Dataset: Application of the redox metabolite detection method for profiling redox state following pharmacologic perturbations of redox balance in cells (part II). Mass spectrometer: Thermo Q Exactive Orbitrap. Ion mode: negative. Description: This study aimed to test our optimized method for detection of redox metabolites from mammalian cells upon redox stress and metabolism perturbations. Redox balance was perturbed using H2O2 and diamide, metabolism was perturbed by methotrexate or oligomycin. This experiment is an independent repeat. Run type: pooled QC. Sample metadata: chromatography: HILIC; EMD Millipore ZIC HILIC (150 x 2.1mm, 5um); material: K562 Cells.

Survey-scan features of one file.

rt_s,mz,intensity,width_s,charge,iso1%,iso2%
8,166.054,1.3e6,7,-,-,-
12,116.929,2.0e6,10,-,-,-
17,166.054,1.4e6,9,-,-,-
32,166.054,1.5e6,8,-,-,-
41,116.929,1.3e6,11,-,-,-
42,94.981,1.3e6,20,-,-,-
51,166.054,1.4e6,8,-,-,-
57,166.054,1.4e6,10,-,-,-
61,116.929,6.3e6,13,-,-,-
70,166.054,1.4e6,13,-,-,-
83,166.054,1.5e6,9,-,-,-
89,166.054,1.4e6,13,-,-,-
92,94.981,1.4e6,15,-,-,-
98,747.521,2.2e6,9,1,55,21
100,789.521,2.2e7,11,1,48,15
100,803.500,9.7e6,11,1,50,15
100,573.381,8.2e6,9,1,37,8
100,587.360,4.9e6,9,1,39,8
100,273.127,2.9e6,11,2,29,-
100,773.526,2.0e6,9,-,-,-
100,687.452,1.8e6,7,1,34,8
100,775.504,1.2e6,11,1,48,-
102,283.264,6.7e6,12,1,19,2
102,792.545,4.9e6,23,1,43,21
102,846.593,3.8e6,34,1,52,27
102,789.485,1.3e6,11,1,54,13
102,819.494,1.2e6,9,1,54,-
104,309.174,1.8e6,9,1,16,92
105,820.575,1.1e7,34,1,49,13
105,298.943,6.9e6,6,1,5,4
105,265.148,5.3e6,10,1,15,5
105,281.249,4.1e6,14,1,17,-
105,818.560,2.8e6,21,1,51,-
106,255.233,1.4e7,12,1,19,2
106,374.246,4.8e6,13,1,26,4
107,253.217,1.3e6,13,1,15,-
107,241.217,1.2e6,11,1,15,-
108,332.006,1.6e6,8,-,-,-
108,391.025,1.1e6,7,1,22,79
109,422.997,1.6e8,9,1,18,7
109,379.007,1.2e8,9,1,17,8
109,333.014,2.3e7,9,1,16,9
109,153.997,2.2e7,11,1,6,5
109,226.018,2.1e7,11,1,9,5
109,350.976,2.0e7,9,1,11,8
109,306.986,1.1e7,11,1,14,9
109,242.013,9.9e6,9,1,9,6
109,347.035,3.8e6,8,1,13,-
109,847.006,2.4e6,8,1,35,33
109,227.202,2.3e6,12,1,16,-
109,275.008,2.2e6,11,1,16,13
109,152.989,2.2e6,13,-,-,-
109,454.969,1.8e6,11,1,22,-
109,766.528,1.6e6,21,-,-,-
109,205.160,1.5e6,17,-,-,-
109,169.992,1.4e6,15,-,-,-
109,349.009,1.1e6,11,1,37,-
110,408.981,7.7e7,8,1,17,8
110,364.991,6.8e7,8,1,15,8
110,318.998,1.8e7,8,1,17,16
110,227.997,4.1e6,9,1,11,6
110,291.003,3.1e6,9,1,12,-
111,212.002,1.0e7,11,1,9,4
111,832.988,2.8e6,11,1,42,26
111,763.566,1.6e6,30,-,-,-
111,199.170,1.5e6,11,-,-,-
114,547.963,8.5e6,9,1,22,40
116,556.327,1.7e6,17,1,27,-
117,157.123,3.8e6,11,-,-,-
119,171.139,1.0e7,11,1,10,-
119,165.041,2.1e6,9,-,-,-
119,333.108,1.2e6,8,-,-,-
119,498.290,1.1e6,13,-,-,-
121,229.959,1.2e6,11,-,-,-
122,192.049,3.4e8,8,1,11,5
122,333.092,3.2e8,8,1,17,4
122,289.102,8.6e7,8,1,16,5
122,667.192,2.2e7,6,1,36,9
122,74.007,3.4e6,8,-,-,-
122,255.114,2.2e6,8,1,13,-
122,117.035,2.0e6,11,-,-,-
122,193.048,1.7e6,8,-,-,-
122,171.060,1.7e6,8,-,-,-
122,417.074,1.6e6,8,1,16,-
122,433.017,1.4e6,6,1,22,-
122,158.061,1.2e6,8,-,-,-
124,143.108,3.2e6,13,-,-,-
124,448.307,1.3e6,11,1,33,-
126,307.112,5.3e6,9,1,18,5
130,129.092,1.6e6,9,-,-,-
130,152.989,1.2e6,26,-,-,-
132,153.997,4.3e6,13,1,5,5
132,187.007,4.0e6,9,1,7,-
132,94.981,1.6e6,60,-,-,-
132,312.055,1.2e6,8,1,16,6
133,255.114,1.6e6,6,1,18,-
134,231.974,4.0e6,11,1,8,7
136,526.166,6.5e6,5,1,30,4
136,262.579,3.3e6,5,2,34,-
136,289.119,1.7e6,5,1,13,-
137,129.056,6.6e7,17,1,6,1
137,115.076,2.6e6,11,1,7,-
139,182.046,1.3e6,11,1,8,-
139,202.109,1.1e6,22,1,10,-
141,155.986,2.8e7,13,1,7,32
141,199.976,5.6e6,13,1,7,35
141,125.988,4.2e6,11,1,8,33
141,161.036,1.7e6,13,1,8,-
143,168.013,1.6e6,19,1,11,-
158,91.022,1.6e6,60,-,-,-
160,134.047,3.0e6,6,-,-,-
162,192.067,7.0e6,17,1,10,-
162,371.060,2.2e6,15,1,20,2
166,261.937,2.0e6,12,1,7,-
167,170.002,1.0e7,13,1,7,34
167,134.047,5.6e6,11,1,6,-
167,149.998,1.7e6,71,-,-,-
169,128.047,4.3e6,13,1,5,3
171,173.105,5.9e6,11,1,6,-
171,115.040,5.0e6,13,1,5,-
171,94.981,1.5e6,9,-,-,-
173,150.990,1.1e6,88,-,-,-
175,178.992,4.4e7,88,1,7,5
175,148.994,2.3e7,90,-,-,-
175,120.999,7.5e6,50,-,-,-
175,193.008,6.7e6,94,1,9,5
175,147.020,1.4e6,90,-,-,-
178,178.051,8.7e6,15,1,10,-
178,94.981,1.5e6,24,-,-,-
178,190.055,1.4e6,15,1,8,-
184,121.030,2.4e6,13,1,7,-
184,121.041,1.2e6,11,1,7,-
188,166.054,1.3e6,28,-,-,-
193,353.050,3.4e7,14,1,22,4
197,166.055,1.2e6,41,1,7,5
197,91.022,1.1e6,49,-,-,-
199,458.909,1.9e7,20,1,16,16
199,222.982,1.0e7,61,1,8,5
199,446.972,7.7e6,54,1,17,7
199,381.970,2.5e6,18,1,14,7
201,120.999,6.9e6,39,1,7,5
203,274.984,2.8e6,16,-,-,-
206,365.976,1.2e7,17,1,15,8
208,170.010,1.9e6,15,-,-,-
210,110.991,7.3e6,9,-,-,-
210,307.113,3.3e6,30,-,-,-
210,228.127,1.7e6,31,-,-,-
211,410.961,1.4e7,17,1,18,7
212,319.970,3.8e6,17,1,15,9
214,110.991,1.3e7,6,-,-,-
216,124.994,5.4e6,13,-,-,-
216,168.067,3.7e6,15,1,7,-
216,526.863,1.2e6,26,1,31,-
218,340.954,1.2e6,23,1,13,-
219,426.914,2.4e6,20,-,-,-
220,110.991,1.7e7,6,-,-,-
220,292.965,1.3e7,27,-,-,-
220,429.936,7.8e6,25,1,9,-
220,426.908,2.4e6,23,-,-,-
220,229.954,1.8e6,20,-,-,-
220,876.869,1.5e6,19,1,45,28
220,114.968,1.4e6,26,-,-,-
220,212.965,1.3e6,21,-,-,-
223,126.968,1.9e7,28,-,-,-
223,289.954,4.1e6,24,-,-,-
223,142.963,2.9e6,30,-,-,-
223,123.009,2.6e6,26,-,-,-
223,854.888,2.3e6,19,-,-,-
223,430.928,2.3e6,21,-,-,-
223,291.957,2.0e6,26,-,-,-
223,294.961,1.9e6,26,1,14,-
223,170.958,1.5e6,21,-,-,-
223,177.023,1.1e6,15,-,-,-
224,426.938,3.8e8,25,1,16,12
225,154.963,4.6e7,28,1,7,10
225,138.986,9.6e6,9,-,-,-
225,338.958,7.5e6,25,-,-,-
225,382.948,2.5e6,23,1,19,-
225,128.964,1.7e6,26,-,-,-
225,293.968,1.7e6,21,1,8,15
227,184.961,1.3e8,28,1,6,9
227,228.951,3.3e7,8,-,-,-
227,230.947,3.4e6,26,-,-,-
227,136.004,3.1e6,26,-,-,-
227,82.996,2.7e6,23,-,-,-
227,185.961,1.9e6,30,-,-,-
227,127.972,1.3e6,26,-,-,-
229,289.102,3.3e6,20,-,-,-
229,129.019,1.5e6,15,-,-,-
229,261.959,1.4e6,24,-,-,-
229,149.998,1.4e6,21,-,-,-
229,339.962,1.2e6,25,-,-,-
231,822.914,4.3e6,15,-,-,-
233,110.991,2.2e7,13,-,-,-
233,494.891,2.4e6,13,1,28,-
235,823.916,1.5e6,15,1,71,-
235,153.988,1.3e6,32,-,-,-
237,122.991,3.4e7,25,-,-,-
240,233.986,1.4e6,8,-,-,-
240,395.016,1.2e6,8,-,-,-
